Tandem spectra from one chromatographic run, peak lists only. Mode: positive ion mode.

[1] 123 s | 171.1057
169.049 (100), 152.108 (24), 141.053 (71), 136.003 (21), 126.032 (40), 125.063 (27), 116.107 (22), 111.006 (39), 109.029 (22), 96.092 (22)

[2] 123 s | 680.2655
557.034 (7), 549.095 (6), 476.547 (6), 367.142 (15), 366.137 (29), 365.136 (100), 339.106 (10), 338.108 (21), 337.103 (60), 227.966 (6)

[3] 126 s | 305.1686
303.153 (21), 295.898 (10), 295.160 (10), 285.008 (11), 254.140 (10), 241.083 (10), 138.063 (15), 137.061 (100), 123.041 (11), 122.034 (25)

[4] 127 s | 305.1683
285.067 (9), 261.913 (8), 258.181 (7), 187.150 (7), 163.040 (13), 155.128 (8), 138.063 (25), 137.061 (100), 123.045 (8), 115.051 (7)

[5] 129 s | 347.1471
186.087 (16), 185.082 (100), 170.056 (15), 154.061 (21), 153.055 (20), 139.043 (10), 125.061 (16), 111.045 (24), 110.036 (18), 105.032 (12)

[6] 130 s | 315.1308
313.091 (6), 197.080 (8), 167.144 (6), 167.073 (6), 150.062 (16), 149.060 (100), 149.036 (8), 130.066 (11), 106.035 (6), 105.034 (31)

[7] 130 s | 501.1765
479.682 (75), 462.161 (75), 387.659 (78), 347.000 (75), 338.106 (100), 299.153 (75), 284.140 (75), 221.058 (78), 136.073 (75), 105.036 (72)

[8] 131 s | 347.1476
246.142 (8), 186.084 (9), 185.080 (100), 164.075 (7), 154.059 (11), 153.056 (21), 139.038 (29), 125.060 (21), 111.044 (7), 110.037 (17)

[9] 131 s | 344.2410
328.216 (10), 327.202 (10), 185.081 (78), 164.079 (23), 163.076 (100), 154.063 (14), 153.054 (18), 125.057 (25), 123.010 (7), 105.033 (48)

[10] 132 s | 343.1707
327.246 (5), 327.204 (14), 237.073 (6), 223.100 (5), 195.096 (5), 177.109 (17), 164.079 (15), 163.075 (100), 133.084 (7), 105.033 (63)

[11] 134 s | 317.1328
263.093 (25), 251.090 (19), 210.089 (12), 209.080 (23), 197.079 (37), 194.057 (34), 167.075 (11), 150.060 (19), 149.060 (100), 105.035 (43)

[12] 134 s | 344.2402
327.199 (35), 247.155 (13), 246.145 (14), 214.120 (12), 187.103 (11), 185.082 (20), 164.076 (26), 163.075 (100), 133.083 (26), 105.033 (83)

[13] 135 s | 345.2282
328.202 (11), 327.201 (29), 214.116 (12), 185.079 (44), 164.078 (9), 163.075 (100), 154.060 (9), 153.054 (18), 106.037 (11), 105.033 (50)

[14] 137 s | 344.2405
328.210 (11), 327.201 (100), 283.176 (17), 221.137 (10), 177.111 (25), 164.078 (22), 163.075 (80), 133.085 (30), 106.037 (10), 105.034 (54)

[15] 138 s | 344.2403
328.202 (15), 327.203 (33), 239.149 (5), 181.048 (4), 177.112 (16), 165.077 (4), 164.078 (18), 163.075 (100), 133.086 (11), 105.033 (55)

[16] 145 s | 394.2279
336.153 (84), 329.171 (81), 321.141 (74), 311.162 (74), 307.693 (100), 305.184 (87), 279.171 (87), 175.039 (90), 150.100 (87), 116.070 (74)

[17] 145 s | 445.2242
404.259 (10), 383.085 (11), 298.144 (10), 280.142 (10), 266.148 (19), 265.143 (100), 247.129 (14), 200.104 (10), 159.084 (10), 105.066 (14)

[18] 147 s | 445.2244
267.148 (6), 266.148 (16), 265.143 (100), 248.136 (8), 247.133 (28), 229.120 (6), 217.123 (6), 185.134 (4), 145.103 (6), 119.086 (8)

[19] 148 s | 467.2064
462.285 (96), 392.158 (100), 362.124 (100), 293.015 (96), 281.098 (89), 265.105 (89), 183.062 (100), 131.029 (96), 110.073 (89), 106.039 (93)

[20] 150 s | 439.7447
438.236 (67), 437.236 (100), 430.978 (10), 408.724 (11), 334.206 (10), 295.191 (9), 279.118 (9), 265.143 (15), 129.104 (8), 111.074 (8)

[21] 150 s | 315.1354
295.047 (6), 288.027 (6), 203.085 (5), 197.058 (6), 151.033 (7), 150.062 (16), 149.059 (100), 115.059 (5), 106.037 (10), 105.033 (23)

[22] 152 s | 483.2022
481.262 (100), 404.055 (14), 367.090 (14), 362.984 (14), 315.119 (35), 283.090 (16), 250.077 (15), 181.050 (24), 137.060 (48), 107.974 (14)

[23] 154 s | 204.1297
202.178 (15), 162.007 (8), 159.067 (8), 158.118 (100), 156.065 (8), 143.106 (16), 139.074 (7), 124.084 (6), 110.108 (7), 93.072 (7)

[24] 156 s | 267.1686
265.139 (21), 250.115 (28), 249.147 (22), 249.112 (100), 225.073 (15), 171.088 (19), 133.035 (15), 128.060 (18), 115.054 (14), 107.098 (16)

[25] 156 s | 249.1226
221.111 (53), 219.101 (88), 213.044 (65), 195.029 (55), 187.073 (94), 176.008 (55), 159.080 (100), 127.070 (55), 116.064 (67), 115.054 (71)

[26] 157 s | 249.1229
232.072 (58), 191.150 (47), 189.096 (100), 187.074 (44), 171.076 (42), 159.079 (66), 152.045 (41), 129.071 (73), 118.926 (49), 115.054 (66)

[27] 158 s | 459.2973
415.251 (12), 371.229 (17), 354.230 (11), 353.216 (11), 309.189 (12), 265.162 (11), 221.139 (36), 177.112 (64), 134.090 (13), 133.086 (100)

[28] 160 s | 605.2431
603.222 (28), 602.709 (29), 602.213 (76), 591.347 (46), 453.161 (46), 365.136 (100), 267.157 (56), 265.141 (45), 249.112 (34), 206.051 (27)

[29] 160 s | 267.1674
265.142 (11), 251.114 (5), 250.114 (22), 249.111 (100), 231.101 (7), 219.102 (6), 191.107 (5), 173.056 (5), 116.060 (5), 115.055 (9)

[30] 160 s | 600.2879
365.134 (13), 268.134 (9), 267.121 (82), 251.123 (16), 250.113 (32), 249.112 (100), 204.079 (10), 187.077 (15), 161.097 (11), 105.034 (13)

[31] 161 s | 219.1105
217.108 (100), 201.090 (82), 189.093 (94), 174.066 (52), 173.081 (46), 157.066 (37), 155.069 (48), 128.063 (52), 116.062 (46), 111.045 (49)

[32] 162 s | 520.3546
504.307 (45), 503.307 (100), 459.283 (11), 451.495 (11), 433.106 (11), 415.257 (14), 309.193 (11), 221.137 (15), 177.110 (21), 133.086 (26)

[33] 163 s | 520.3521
504.309 (26), 503.308 (100), 309.190 (7), 267.161 (6), 265.164 (13), 261.102 (7), 219.099 (10), 178.114 (6), 177.111 (22), 133.084 (19)

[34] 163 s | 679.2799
675.119 (8), 637.683 (7), 409.850 (6), 367.170 (8), 366.138 (32), 365.134 (100), 338.104 (7), 337.104 (48), 335.167 (10), 137.063 (7)

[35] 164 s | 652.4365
636.382 (6), 635.389 (14), 567.173 (6), 566.742 (6), 365.133 (6), 338.107 (24), 337.105 (100), 197.005 (6), 147.078 (6), 137.060 (6)

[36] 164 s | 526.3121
523.243 (65), 483.303 (78), 451.047 (70), 399.130 (76), 327.159 (100), 325.109 (76), 316.095 (73), 267.159 (78), 181.053 (65), 137.061 (97)

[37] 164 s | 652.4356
635.397 (26), 582.873 (8), 365.130 (10), 339.110 (11), 338.105 (39), 337.711 (8), 337.104 (100), 307.151 (10), 141.024 (8), 133.065 (8)

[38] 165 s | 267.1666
265.138 (87), 265.107 (44), 250.106 (23), 249.114 (100), 219.097 (24), 215.107 (17), 200.067 (17), 189.127 (21), 181.050 (17), 115.053 (17)

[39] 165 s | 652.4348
650.210 (7), 635.386 (21), 384.202 (7), 338.108 (26), 337.105 (100), 335.057 (7), 159.030 (7), 155.014 (7), 129.102 (7), 123.046 (7)

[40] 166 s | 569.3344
429.839 (79), 339.103 (79), 323.112 (83), 274.115 (79), 267.160 (100), 241.131 (83), 231.096 (83), 183.092 (79), 140.048 (79), 97.065 (90)

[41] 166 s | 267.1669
265.141 (77), 265.103 (41), 249.112 (100), 239.069 (17), 231.140 (37), 219.100 (16), 170.100 (17), 153.087 (17), 144.058 (15), 128.112 (17)

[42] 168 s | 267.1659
265.142 (68), 265.099 (31), 250.115 (44), 249.111 (100), 208.070 (20), 206.973 (23), 187.072 (23), 181.051 (38), 128.065 (34), 109.099 (33)

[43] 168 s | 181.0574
171.069 (22), 165.091 (23), 164.136 (24), 163.134 (100), 163.027 (24), 153.054 (38), 137.092 (23), 107.071 (56), 102.100 (24), 101.094 (30)

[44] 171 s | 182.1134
180.155 (3), 164.136 (17), 163.134 (100), 160.073 (5), 159.973 (5), 141.957 (5), 113.027 (3), 108.020 (4), 107.070 (19), 101.096 (6)

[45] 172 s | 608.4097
592.362 (13), 591.360 (29), 441.261 (10), 365.136 (43), 268.159 (26), 267.156 (100), 190.164 (7), 177.114 (9), 133.085 (14), 110.073 (10)

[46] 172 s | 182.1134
180.166 (4), 164.136 (13), 163.133 (100), 163.023 (5), 160.072 (5), 154.074 (4), 141.961 (4), 123.083 (5), 108.076 (3), 107.070 (18)

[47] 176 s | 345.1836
335.184 (10), 185.114 (89), 175.094 (9), 166.085 (11), 164.078 (17), 163.076 (100), 137.060 (27), 111.074 (9), 106.038 (11), 105.034 (46)

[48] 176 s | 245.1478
228.133 (33), 227.128 (55), 189.111 (84), 183.105 (17), 171.101 (94), 153.091 (22), 129.020 (18), 125.096 (100), 107.085 (22), 97.100 (24)

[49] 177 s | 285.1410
283.151 (84), 283.112 (55), 264.080 (52), 253.140 (75), 245.070 (100), 194.083 (57), 193.126 (68), 183.114 (57), 167.062 (61), 147.027 (59)

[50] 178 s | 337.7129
329.189 (100), 328.873 (60), 321.172 (57), 315.855 (64), 244.123 (64), 232.125 (55), 221.088 (57), 199.127 (57), 177.113 (66), 155.090 (66)

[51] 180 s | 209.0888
193.156 (26), 192.072 (23), 191.069 (77), 181.083 (19), 178.058 (24), 177.054 (100), 153.055 (28), 149.059 (53), 121.065 (23), 105.034 (26)

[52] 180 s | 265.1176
217.087 (42), 209.116 (18), 205.087 (100), 203.073 (20), 190.062 (36), 187.079 (24), 174.064 (20), 173.058 (40), 145.065 (20), 115.056 (21)

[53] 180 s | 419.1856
401.156 (21), 330.108 (22), 265.107 (26), 235.096 (32), 217.085 (52), 205.086 (100), 190.063 (36), 173.061 (24), 167.070 (38), 145.064 (33)

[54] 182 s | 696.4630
680.417 (17), 679.407 (100), 416.255 (10), 397.244 (13), 367.204 (12), 351.183 (14), 337.099 (13), 265.157 (12), 263.079 (12), 133.086 (14)

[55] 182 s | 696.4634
680.412 (35), 679.411 (100), 646.317 (16), 604.199 (16), 511.205 (18), 383.232 (22), 381.182 (18), 353.225 (21), 315.131 (17), 177.111 (33)

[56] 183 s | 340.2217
338.192 (12), 338.108 (42), 245.065 (9), 243.152 (16), 181.050 (24), 168.107 (9), 163.075 (100), 155.150 (8), 133.095 (8), 105.032 (45)

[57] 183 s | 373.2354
211.170 (100), 194.162 (10), 193.158 (51), 191.146 (10), 175.148 (24), 136.119 (10), 135.117 (46), 133.087 (10), 119.085 (18), 109.100 (15)

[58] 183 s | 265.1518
263.123 (38), 249.148 (62), 245.069 (41), 217.082 (29), 209.118 (100), 205.093 (33), 191.107 (47), 189.125 (30), 173.061 (53), 168.109 (38)

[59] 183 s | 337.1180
335.183 (100), 320.175 (31), 267.093 (26), 257.137 (24), 233.153 (24), 225.094 (24), 186.058 (25), 163.069 (29), 120.994 (24), 111.007 (24)

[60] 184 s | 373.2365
212.173 (26), 211.170 (100), 193.158 (25), 179.069 (13), 177.113 (26), 175.147 (16), 166.090 (14), 135.116 (31), 133.086 (26), 109.100 (33)

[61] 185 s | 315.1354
295.127 (13), 263.169 (12), 150.064 (16), 149.060 (100), 147.082 (12), 134.072 (13), 133.064 (46), 108.053 (11), 107.049 (60), 105.035 (23)

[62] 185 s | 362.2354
344.241 (14), 343.154 (15), 326.232 (36), 221.137 (18), 199.125 (16), 177.111 (15), 164.077 (22), 163.075 (100), 133.085 (32), 105.034 (13)

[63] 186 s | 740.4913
724.434 (65), 723.439 (100), 625.740 (29), 411.244 (37), 365.139 (33), 307.167 (28), 257.086 (29), 200.974 (32), 198.019 (32), 179.142 (34)

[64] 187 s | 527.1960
365.134 (11), 344.100 (7), 343.102 (18), 325.093 (15), 293.099 (8), 199.058 (17), 185.080 (21), 182.053 (22), 181.049 (100), 153.053 (11)

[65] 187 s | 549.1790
526.977 (32), 513.023 (38), 508.986 (41), 365.134 (37), 337.103 (100), 289.084 (31), 196.096 (31), 193.090 (32), 188.960 (37), 147.073 (31)

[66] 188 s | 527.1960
365.135 (6), 344.103 (5), 343.101 (22), 325.091 (7), 199.062 (15), 186.082 (5), 185.081 (29), 182.054 (16), 181.050 (100), 153.054 (15)

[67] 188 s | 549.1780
547.164 (26), 539.604 (17), 365.136 (21), 348.108 (16), 338.112 (41), 337.104 (100), 178.117 (15), 133.083 (17), 125.992 (16), 107.071 (15)

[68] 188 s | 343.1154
341.163 (18), 325.101 (10), 310.146 (8), 199.060 (10), 181.052 (22), 164.077 (9), 163.075 (100), 137.061 (8), 137.027 (8), 105.034 (56)

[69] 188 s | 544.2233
344.103 (14), 343.102 (28), 337.105 (66), 325.088 (18), 199.059 (15), 185.079 (25), 182.054 (16), 181.049 (100), 154.064 (13), 153.054 (27)

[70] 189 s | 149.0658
147.068 (6), 135.139 (4), 135.118 (4), 131.086 (5), 120.086 (4), 115.053 (4), 106.034 (7), 105.064 (4), 105.034 (100), 101.056 (4)

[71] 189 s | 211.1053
150.063 (13), 149.060 (100), 106.037 (4), 105.034 (47)

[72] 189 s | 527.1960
343.104 (27), 325.093 (16), 199.058 (11), 185.080 (22), 182.053 (11), 181.049 (100), 154.062 (9), 153.055 (18), 138.027 (7), 110.035 (7)

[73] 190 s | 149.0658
147.083 (4), 139.982 (4), 117.096 (4), 109.026 (4), 106.884 (4), 106.036 (14), 105.034 (100)

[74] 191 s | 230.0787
219.082 (8), 215.021 (5), 212.097 (14), 211.096 (64), 178.999 (12), 152.067 (7), 150.064 (15), 149.060 (100), 106.037 (9), 105.034 (45)

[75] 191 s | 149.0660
133.055 (4), 131.022 (4), 129.068 (4), 129.048 (4), 106.036 (5), 105.070 (3), 105.033 (100), 78.931 (4)

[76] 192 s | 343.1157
326.230 (11), 325.093 (31), 252.202 (7), 251.202 (11), 199.058 (9), 181.049 (50), 164.079 (25), 163.076 (100), 106.035 (8), 105.034 (32)

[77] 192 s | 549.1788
546.147 (8), 453.255 (7), 339.109 (8), 338.108 (15), 337.199 (5), 337.105 (100), 326.160 (5), 267.158 (6), 233.078 (15), 181.049 (8)

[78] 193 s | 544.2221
344.107 (13), 343.102 (40), 337.106 (55), 335.178 (8), 233.077 (9), 199.061 (13), 185.081 (13), 181.050 (100), 153.056 (11), 149.061 (8)

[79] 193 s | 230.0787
213.099 (2), 212.099 (14), 211.096 (50), 197.013 (6), 178.998 (4), 160.989 (4), 150.062 (12), 149.060 (100), 105.033 (36)

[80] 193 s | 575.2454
505.315 (3), 459.130 (4), 381.048 (9), 367.152 (6), 366.138 (28), 365.136 (100), 363.031 (7), 267.057 (4), 233.079 (11), 160.990 (5)

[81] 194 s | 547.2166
526.996 (5), 365.129 (7), 343.102 (7), 339.110 (10), 338.108 (18), 337.106 (100), 233.079 (19), 182.053 (5), 181.096 (5), 181.049 (15)

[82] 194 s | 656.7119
612.999 (53), 383.166 (51), 373.204 (51), 343.104 (98), 340.208 (67), 338.108 (74), 337.099 (84), 267.117 (63), 199.060 (95), 181.046 (100)

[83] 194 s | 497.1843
314.096 (11), 313.092 (30), 295.083 (18), 253.074 (9), 185.082 (19), 169.050 (30), 154.062 (11), 153.054 (23), 151.040 (100), 125.058 (13)

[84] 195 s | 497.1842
314.096 (11), 313.092 (17), 295.080 (26), 275.094 (9), 185.081 (31), 169.050 (25), 153.053 (21), 152.045 (13), 151.040 (100), 125.058 (17)

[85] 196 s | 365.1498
363.177 (70), 327.233 (66), 326.232 (92), 309.169 (74), 252.204 (98), 251.128 (66), 243.097 (100), 190.093 (51), 145.105 (51), 123.041 (55)

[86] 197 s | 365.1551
363.178 (88), 327.232 (95), 309.165 (51), 308.221 (99), 251.200 (77), 251.126 (100), 243.101 (84), 215.180 (47), 167.074 (52), 164.076 (49)

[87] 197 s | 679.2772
484.160 (8), 394.212 (8), 367.167 (10), 366.137 (51), 365.138 (100), 338.108 (12), 337.103 (49), 327.181 (8), 294.347 (9), 251.131 (8)

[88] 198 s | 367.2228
365.192 (9), 365.137 (100), 349.176 (5), 309.165 (8), 265.141 (4), 252.133 (2), 251.125 (5), 243.100 (7)

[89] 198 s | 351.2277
349.210 (95), 349.164 (100), 333.198 (79), 314.182 (50), 235.095 (52), 227.100 (47), 175.149 (45), 156.092 (47), 145.968 (45), 135.116 (53)

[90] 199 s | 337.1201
335.181 (100), 319.086 (8), 279.118 (12), 277.103 (9), 271.128 (7), 233.156 (7), 222.079 (7), 184.137 (7), 153.089 (7), 111.078 (7)

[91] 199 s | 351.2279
349.197 (68), 349.165 (58), 293.135 (100), 284.086 (52), 235.093 (70), 233.056 (48), 198.025 (50), 173.046 (45), 163.079 (43), 104.997 (48)

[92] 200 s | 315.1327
313.163 (31), 297.146 (18), 280.144 (20), 279.140 (77), 225.092 (19), 211.074 (22), 191.111 (12), 150.062 (20), 149.059 (100), 105.034 (24)

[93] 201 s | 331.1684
307.142 (16), 289.128 (13), 277.178 (13), 213.108 (11), 209.119 (10), 181.056 (12), 167.143 (10), 150.062 (15), 149.060 (100), 105.034 (30)

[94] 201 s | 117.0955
115.095 (38), 101.058 (38), 98.070 (46), 90.911 (50), 90.058 (40), 89.058 (100)

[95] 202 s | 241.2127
239.160 (88), 239.126 (82), 225.156 (71), 223.136 (78), 220.091 (100), 203.064 (90), 202.079 (100), 163.077 (86), 133.097 (76), 123.116 (100)

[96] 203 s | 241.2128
229.090 (39), 225.146 (49), 220.088 (43), 209.156 (45), 203.061 (43), 183.065 (36), 173.129 (35), 163.076 (100), 123.126 (45), 105.032 (46)

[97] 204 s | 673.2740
422.182 (12), 421.159 (13), 343.103 (27), 331.153 (21), 313.095 (16), 181.048 (100), 153.055 (15), 151.086 (11), 151.041 (16), 118.069 (11)

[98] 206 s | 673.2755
343.150 (21), 343.105 (34), 331.156 (30), 325.086 (14), 313.089 (45), 199.063 (16), 182.052 (25), 181.049 (100), 153.054 (12), 151.039 (30)

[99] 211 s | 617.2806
548.000 (62), 443.154 (81), 372.876 (56), 352.704 (56), 337.106 (60), 313.189 (56), 307.165 (60), 283.175 (100), 279.164 (65), 170.066 (60)

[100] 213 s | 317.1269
312.134 (7), 301.230 (8), 281.166 (9), 243.245 (7), 151.112 (7), 150.062 (31), 149.060 (100), 108.054 (7), 106.037 (7), 105.033 (49)

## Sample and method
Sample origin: Homo sapiens
Acquired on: maXis
Run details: material: skin swab
Data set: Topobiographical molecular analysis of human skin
